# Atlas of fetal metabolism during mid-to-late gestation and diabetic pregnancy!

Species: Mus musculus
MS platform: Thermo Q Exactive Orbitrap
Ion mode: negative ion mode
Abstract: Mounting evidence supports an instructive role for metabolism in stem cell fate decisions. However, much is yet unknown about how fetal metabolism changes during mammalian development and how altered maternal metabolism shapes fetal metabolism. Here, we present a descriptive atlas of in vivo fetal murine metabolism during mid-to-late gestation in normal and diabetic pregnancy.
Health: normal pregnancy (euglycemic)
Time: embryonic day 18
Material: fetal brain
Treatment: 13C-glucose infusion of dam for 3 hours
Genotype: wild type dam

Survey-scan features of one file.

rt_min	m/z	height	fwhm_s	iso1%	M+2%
12.34	182.9300	3.0e4	41	-	-
12.34	269.0595	2.6e4	13	-	-
12.34	212.0873	2.4e4	23	-	-
12.34	233.1014	1.8e4	383	-	-
12.34	328.0145	1.7e4	17	-	-
12.34	188.0912	1.7e4	67	-	-
12.34	245.0529	1.4e4	30	-	-
12.34	240.1420	1.2e4	83	-	-
12.34	145.0852	1.2e4	376	-	-
12.34	99.0067	1.1e4	47	-	-
12.34	164.0335	1.0e4	90	-	-
12.40	170.9951	1.6e5	27	-	-
12.40	115.9189	1.5e5	16	-	-
12.40	245.0220	1.1e5	13	-	-
12.40	111.0066	8.1e4	13	-	-
12.40	462.0012	7.2e4	16	-	-
12.40	331.1819	6.6e4	16	-	-
12.40	304.0657	6.2e4	13	-	-
12.40	483.9827	4.4e4	9	-	-
12.40	182.9888	4.0e4	28	-	-
12.40	201.0319	3.8e4	13	-	-
12.40	406.8998	3.5e4	13	-	-
12.40	146.0935	2.9e4	19	-	-
12.40	345.0584	2.4e4	19	-	-
12.40	293.1744	2.3e4	387	-	-
12.40	351.1812	2.2e4	16	-	-
12.40	316.8882	2.1e4	58	-	-
12.40	209.0076	1.8e4	16	-	-
12.40	226.1069	1.7e4	157	-	-
12.40	205.0848	1.7e4	36	-	-
12.40	201.0751	1.4e4	194	-	-
12.40	297.1513	1.2e4	138	-	-
12.40	135.0191	1.1e4	13	-	-
12.45	440.0187	1.6e5	32	12	-
12.45	510.1135	5.9e4	29	40	-
12.45	553.1302	5.1e4	32	25	-
12.45	461.9866	4.8e4	32	-	-
12.45	510.1295	3.9e4	16	-	-
12.45	526.0926	3.6e4	29	-	-
12.45	441.9669	2.7e4	23	-	-
12.45	184.0596	2.5e4	50	-	-
12.45	729.0532	2.4e4	26	-	-
12.45	170.0805	2.1e4	464	-	-
12.45	365.0129	1.6e4	36	-	-
12.45	361.1485	1.5e4	392	-	-
12.45	242.1018	1.2e4	252	-	-
12.45	141.0174	1.1e4	26	-	-
12.50	194.0281	1.7e5	29	-	-
12.50	488.1342	1.0e5	26	34	-
12.50	195.0317	5.7e4	33	-	-
12.50	707.0693	5.1e4	26	-	-
12.50	504.1121	5.0e4	23	-	-
12.50	140.0699	2.9e4	133	-	-
12.50	86.0225	2.8e4	13	-	-
12.50	172.0233	2.7e4	23	-	-
12.50	629.1235	2.3e4	23	-	-
12.50	184.8928	1.6e4	77	-	-
12.50	125.0590	1.5e4	208	-	-
12.50	167.0521	1.4e4	162	-	-
12.50	151.0382	1.4e4	476	-	-
12.50	142.0855	1.4e4	181	-	-
12.50	185.1166	1.1e4	93	-	-
12.50	221.1166	1.0e4	393	-	-
12.55	137.5307	1.9e5	17	-	-
12.55	172.0597	1.6e5	20	-	-
12.55	80.0153	1.4e5	20	-	-
12.55	984.1774	1.4e5	17	35	-
12.55	284.0394	1.2e5	20	-	-
12.55	531.1468	1.2e5	29	20	-
12.55	324.0739	1.1e5	20	-	-
12.55	679.0789	1.0e5	23	38	-
12.55	71.2376	9.4e4	13	-	-
12.55	196.0596	9.0e4	23	-	-
12.55	490.1221	8.9e4	23	19	-
12.55	358.0164	8.8e4	29	-	-
12.55	173.0073	8.0e4	23	-	-
12.55	182.9545	7.2e4	95	-	-
12.55	380.0268	6.5e4	20	-	-
12.55	150.5203	6.4e4	17	-	-
12.55	761.0863	5.7e4	20	-	-
12.55	701.0591	5.6e4	26	31	-
12.55	325.0775	5.2e4	17	-	-
12.55	398.0368	5.1e4	17	-	-
12.55	665.0876	4.9e4	17	-	-
12.55	852.2147	4.7e4	17	-	-
12.55	213.0625	4.6e4	17	-	-
12.55	182.8973	4.3e4	26	-	-
12.55	73.6801	4.3e4	17	-	-
12.55	129.0272	4.0e4	17	-	-
12.55	417.9906	3.8e4	20	-	-
12.55	107.5203	3.5e4	17	-	-
12.55	346.0565	3.2e4	23	-	-
12.55	75.5126	3.0e4	17	-	-
12.55	129.5151	2.9e4	17	-	-
12.55	71.2367	2.6e4	17	-	-
12.55	138.0325	2.6e4	13	-	-
12.55	184.9509	2.5e4	61	-	-
12.55	326.0808	2.3e4	13	-	-
12.55	258.0602	2.2e4	17	-	-
12.55	127.0383	2.1e4	57	-	-
12.55	80.2661	1.9e4	13	-	-
12.55	127.0131	1.7e4	228	-	-
12.55	73.6789	1.7e4	17	-	-
12.55	196.0350	1.6e4	26	-	-
12.55	107.0485	1.5e4	109	-	-
12.55	77.0128	1.1e4	20	-	-
12.55	199.1321	9.4e3	130	-	-
12.61	424.0336	2.0e5	23	19	-
12.61	320.1282	1.6e5	17	-	-
12.61	320.0236	1.2e5	20	-	-
12.61	342.0302	1.2e5	29	23	-
12.61	320.0912	9.7e4	20	-	-
12.61	320.2124	9.6e4	23	-	-
12.61	502.0102	8.6e4	23	-	-
12.61	302.0643	7.0e4	20	-	-
12.61	301.9927	5.5e4	13	-	-
12.61	423.0371	5.0e4	23	-	-
12.61	320.1086	3.9e4	20	-	-
12.61	362.0286	3.8e4	23	-	-
12.61	687.0690	2.8e4	20	-	-
12.61	182.9733	2.6e4	628	-	-
12.61	362.0166	2.6e4	13	-	-
12.61	137.0338	2.1e4	257	-	-
12.61	160.0234	1.7e4	70	-	-
12.61	521.5444	1.6e4	17	-	-
12.61	110.0193	1.5e4	13	-	-
12.61	96.9909	1.1e4	88	-	-
12.66	320.1178	1.5e5	23	-	-
12.66	358.0069	7.1e4	29	-	-
12.66	182.9346	7.0e4	49	-	-
12.66	320.1406	6.6e4	20	-	-
12.66	306.1651	5.6e4	23	-	-
12.66	440.0056	5.6e4	32	-	-
12.66	320.0184	5.5e4	20	-	-
12.66	379.9989	3.7e4	29	-	-
12.66	244.1649	3.7e4	26	-	-
12.66	874.1953	3.3e4	20	-	-
12.66	723.0415	3.1e4	26	-	-
12.66	783.0658	2.9e4	20	-	-
12.66	184.9314	2.4e4	66	-	-
12.66	532.5354	2.0e4	17	-	-
12.66	89.0410	2.0e4	556	-	-
12.66	126.0542	1.6e4	115	-	-
12.66	402.9824	1.5e4	17	-	-
12.66	94.9686	1.1e4	376	-	-
12.72	364.0118	6.8e4	23	-	-
12.72	182.9460	3.9e4	32	-	-
12.72	360.0409	2.2e4	26	-	-
12.72	379.9875	2.0e4	16	-	-
12.72	100.0386	1.6e4	248	-	-
12.72	114.9562	1.6e4	509	-	-
12.72	171.0758	1.6e4	442	-	-
12.72	158.0804	1.5e4	512	-	-
12.72	263.4737	1.2e4	33	-	-
12.72	143.0107	1.1e4	459	-	-
12.72	269.2108	1.1e4	418	-	-
12.72	72.0074	1.0e4	23	-	-
12.78	386.0060	4.9e4	20	-	-
12.78	319.9917	4.1e4	26	-	-
12.78	575.1113	2.1e4	32	-	-
12.78	446.0154	1.6e4	26	-	-
12.78	184.9864	1.5e4	147	-	-
12.78	265.0433	1.5e4	13	-	-
12.78	287.0374	1.3e4	20	-	-
12.78	88.9863	1.0e4	180	-	-
12.78	557.9740	1.0e4	16	-	-
12.78	118.9310	9.8e3	40	-	-
12.83	272.8818	1.1e5	19	-	-
12.83	494.1712	4.7e4	16	-	-
12.83	516.1542	4.3e4	13	-	-
12.83	385.9932	2.7e4	13	-	-
12.83	112.9356	2.5e4	20	-	-
12.83	273.8816	2.3e4	19	-	-
12.83	115.9189	2.0e4	13	-	-
12.83	243.0796	1.8e4	20	-	-
12.83	309.0511	1.4e4	20	-	-
12.83	356.1842	1.2e4	13	-	-
12.83	291.0536	1.0e4	13	-	-
12.83	187.0594	9.8e3	283	-	-
12.83	99.0068	9.7e3	30	-	-
12.88	195.9041	1.5e5	44	8	-
12.88	170.9951	1.2e5	287	-	-
12.88	192.9098	5.0e4	40	-	-
12.88	196.9015	3.7e4	37	-	-
12.88	538.1359	2.7e4	13	-	-
12.88	290.8924	2.0e4	20	-	-
12.88	258.9195	1.9e4	204	-	-
12.88	411.0874	1.8e4	96	-	-
12.88	194.9446	1.4e4	78	-	-
12.88	336.8966	1.2e4	96	-	-
12.88	197.9562	1.1e4	138	-	-
12.88	183.1009	9.7e3	314	-	-
12.88	187.9036	9.5e3	40	-	-
12.88	116.9225	9.2e3	34	-	-
12.88	116.9128	8.8e3	27	-	-
12.88	260.1278	8.8e3	311	-	-
12.94	182.9544	6.1e4	44	-	-
12.94	319.0615	5.9e4	20	-	-
12.94	341.1897	3.4e4	16	-	-
12.94	240.1420	1.1e4	314	-	-
12.99	211.0585	2.8e4	30	-	-
12.99	173.1276	1.9e4	23	-	-
12.99	173.0770	1.8e4	20	-	-
12.99	173.1091	1.2e4	23	-	-
12.99	293.0494	1.1e4	20	-	-
12.99	222.0829	9.1e3	24	-	-
12.99	164.0335	8.7e3	297	-	-
12.99	233.9227	8.6e3	51	-	-
13.05	369.1957	1.1e5	20	18	-
13.05	235.0773	1.0e5	27	8	-
13.05	293.0617	7.3e4	30	-	-
13.05	347.2140	7.1e4	20	-	-
13.05	279.0672	6.5e4	27	-	-
13.05	271.0800	6.4e4	27	-	-
13.05	213.0827	6.3e4	27	-	-
13.05	154.9455	6.1e4	149	-	-
13.05	384.1902	6.1e4	27	19	-
13.05	182.9542	5.8e4	270	-	-
13.05	173.9558	5.4e4	177	-	-
13.05	229.0603	5.0e4	27	-	-
13.05	257.0853	4.7e4	23	-	-
13.05	253.0752	4.7e4	27	-	-
13.05	182.9371	4.3e4	37	-	-
13.05	174.1001	4.2e4	30	-	-
13.05	391.1777	4.2e4	20	-	-
13.05	315.0433	3.6e4	27	-	-
13.05	362.1458	3.3e4	27	-	-
13.05	295.0318	3.1e4	27	-	-
13.05	156.0761	2.2e4	23	-	-
13.05	182.8986	2.1e4	20	-	-
13.05	343.0613	2.0e4	23	-	-
13.05	251.0926	1.9e4	27	-	-
13.05	276.9307	1.7e4	114	-	-
13.05	521.3245	1.5e4	13	-	-
13.05	369.1835	1.5e4	17	-	-
13.05	337.0255	1.5e4	24	-	-
13.05	295.0408	1.5e4	23	-	-
13.05	467.1725	1.3e4	13	-	-
13.05	391.1651	1.3e4	13	-	-
13.05	341.0413	1.3e4	27	-	-
13.05	315.0307	1.2e4	27	-	-
13.05	317.0223	1.2e4	24	-	-
13.05	407.0465	1.2e4	27	-	-
13.05	251.0514	1.2e4	24	-	-
13.05	385.0306	1.1e4	24	-	-
13.05	215.0802	9.8e3	14	-	-
13.05	262.0758	8.9e3	13	-	-
13.05	200.0016	8.5e3	304	-	-
13.10	301.0490	6.1e4	31	-	-
13.10	178.0580	5.0e4	27	-	-
13.10	232.9231	4.8e4	124	-	-
13.10	174.9530	3.5e4	174	-	-
13.10	319.0470	2.6e4	31	-	-
13.10	335.0243	1.9e4	24	-	-
13.10	195.0495	1.6e4	68	-	-
13.10	138.9857	1.1e4	187	-	-
13.10	475.1606	1.0e4	13	-	-
13.10	185.0260	1.0e4	37	-	-
13.10	329.0696	9.4e3	17	-	-
13.16	331.0082	9.7e3	17	-	-
13.16	166.0600	8.3e3	86	-	-
13.22	182.9923	2.6e4	17	-	-
13.22	317.8722	2.1e4	24	-	-
13.22	173.1166	9.6e3	284	-	-
13.27	153.0651	1.7e4	31	-	-
13.27	196.9270	1.5e4	256	-	-
13.33	220.9346	2.2e4	259	-	-
13.33	99.0068	8.6e3	14	-	-
13.39	118.9498	4.6e4	294	-	-
13.39	136.9478	2.9e4	263	-	-
13.39	298.9118	1.9e4	194	-	-
13.39	180.9506	1.3e4	181	-	-
13.39	328.0566	1.2e4	159	-	-
13.39	320.8938	9.4e3	122	-	-
13.45	182.8960	4.1e4	24	-	-
13.45	182.9301	3.2e4	45	-	-
13.45	286.0117	2.3e4	228	-	-
13.45	184.9509	2.0e4	280	-	-
13.45	152.9252	1.9e4	256	-	-
13.45	258.8903	1.5e4	264	-	-
13.45	184.8922	1.2e4	59	-	-
13.45	174.9163	1.2e4	284	-	-
13.45	242.9124	1.1e4	291	-	-
13.45	240.8882	1.0e4	202	-	-
13.50	449.1024	1.2e5	21	27	18
13.50	182.9556	7.0e4	84	-	-
13.50	308.0558	3.5e4	228	-	-
13.50	224.0474	3.0e4	17	-	-
13.50	471.0844	2.0e4	17	-	-
13.56	209.1002	4.9e4	24	-	-
13.56	307.9936	1.5e4	147	-	-
13.56	216.9267	1.3e4	149	-	-
13.56	293.0828	9.2e3	14	-	-
13.62	249.0930	1.3e4	21	-	-
13.67	158.9422	5.7e4	311	-	-
13.67	192.9179	2.3e4	264	-	-
13.67	99.0062	9.4e3	35	-	-
13.67	216.9331	8.4e3	158	-	-
13.73	176.9403	3.9e4	301	-	-
13.73	136.9603	2.8e4	263	-	-
13.73	180.9875	1.0e4	28	-	-
13.73	236.9199	9.5e3	195	-	-
13.79	238.8686	1.0e4	178	-	-
13.85	276.8461	1.8e4	25	-	-
13.85	208.9331	1.2e4	160	-	-
13.85	493.9408	1.1e4	21	-	-
13.85	237.8697	9.6e3	170	-	-
13.85	115.0496	8.3e3	82	-	-
13.91	260.8722	1.8e5	28	-	-
13.91	118.9405	1.0e5	28	-	-
13.91	282.8541	6.7e4	25	-	-
13.91	174.9452	2.8e4	184	-	-
13.91	358.8483	2.0e4	32	-	-
13.91	138.9304	1.8e4	28	-	-
13.91	471.9591	1.7e4	28	-	-
13.91	280.8590	1.6e4	25	-	-
13.91	278.8699	1.4e4	32	-	-
13.91	240.8692	1.4e4	184	-	-
13.91	388.8180	1.3e4	18	-	-
13.91	146.9192	1.2e4	14	-	-
13.91	316.8294	1.1e4	25	-	-
13.91	234.8706	1.0e4	107	-	-
13.91	298.8277	9.6e3	18	-	-
13.91	402.8127	8.9e3	18	-	-
13.91	388.8896	8.7e3	151	-	-
13.96	300.8519	2.6e4	28	-	-
13.96	322.8461	2.4e4	28	-	-
13.96	378.8414	1.6e4	25	-	-
13.96	240.8944	1.6e4	25	-	-
13.96	380.8302	1.5e4	39	-	-
13.96	340.8445	1.3e4	18	-	-
13.96	182.9816	1.2e4	83	-	-
13.96	320.8511	9.9e3	14	-	-
13.96	99.0069	9.5e3	50	-	-
13.96	253.0850	9.1e3	133	-	-
14.03	124.0056	5.1e4	89	-	-
14.03	155.0696	1.0e4	328	-	-
14.14	266.0092	1.0e4	264	-	-
14.14	120.0437	8.3e3	108	-	-
14.26	358.8360	2.8e4	46	-	-
14.26	184.9876	1.6e4	151	-	-
14.26	402.7993	9.9e3	32	-	-
14.32	158.9236	1.6e5	28	-	-
14.32	340.8378	1.3e5	25	-	-
14.32	362.8200	4.8e4	25	-	-
14.32	178.9136	3.8e4	28	-	-
14.32	380.8177	2.2e4	28	-	-
14.32	384.8018	1.8e4	25	-	-
14.32	438.8146	1.4e4	18	-	-
14.32	186.9026	1.3e4	21	-	-
14.32	551.9258	1.3e4	21	-	-
14.32	320.8603	1.3e4	21	-	-
14.32	218.8967	1.2e4	18	-	-
14.32	360.8243	1.0e4	25	-	-
14.32	229.8878	1.0e4	35	-	-
14.50	235.9520	2.9e4	188	-	-
14.62	194.9385	1.7e4	267	-	-
14.67	290.0154	1.8e4	267	-	-
14.67	330.0074	9.1e3	267	-	-
14.73	183.0287	4.7e4	32	-	-
14.73	215.0457	1.6e4	301	-	-
14.73	185.0262	1.5e4	122	-	-
14.73	152.9694	1.2e4	254	-	-
14.73	168.9470	8.3e3	195	-	-
14.73	339.1980	8.3e3	53	-	-
14.79	166.0599	8.3e3	28	-	-
14.85	398.8220	7.9e4	28	-	-
14.85	420.8042	1.5e4	25	-	-
14.85	420.7912	1.1e4	18	-	-
14.85	284.0471	9.8e3	250	-	-
14.85	347.9857	8.4e3	115	-	-
14.91	209.8915	3.0e4	21	-	-
14.91	182.9454	2.3e4	21	-	-
14.91	198.9071	1.6e4	25	-	-
14.91	305.9927	1.5e4	284	-	-
14.91	438.8011	1.1e4	53	-	-
14.97	238.9471	1.7e4	285	-	-
15.03	99.0068	8.9e3	67	-	-
15.08	167.9425	9.8e3	174	-	-
15.14	184.9889	1.3e4	35	-	-
15.20	234.9247	1.3e4	194	-	-
15.20	75.9929	1.1e4	311	-	-
15.20	156.9502	8.5e3	104	-	-
15.26	182.9920	3.1e4	14	-	-
15.32	74.9922	6.8e4	452	-	-
15.32	182.9360	5.2e4	67	-	-
15.32	214.9321	1.6e4	261	-	-
15.38	182.9337	4.1e4	53	-	-
15.38	430.8703	9.6e3	191	-	-
15.38	142.9943	8.6e3	181	-	-
15.44	156.9379	1.3e4	274	-	-
15.50	250.0352	7.8e4	311	-	-
15.50	182.8954	3.5e4	28	-	-
15.50	182.9795	2.1e4	28	-	-
15.50	184.8923	1.1e4	138	-	-
15.50	416.8315	1.0e4	167	-	-
15.50	478.7878	9.2e3	24	-	-
15.55	355.9990	8.6e3	146	-	-
15.61	184.9356	1.9e4	260	-	-
15.61	272.9152	1.2e4	156	-	-
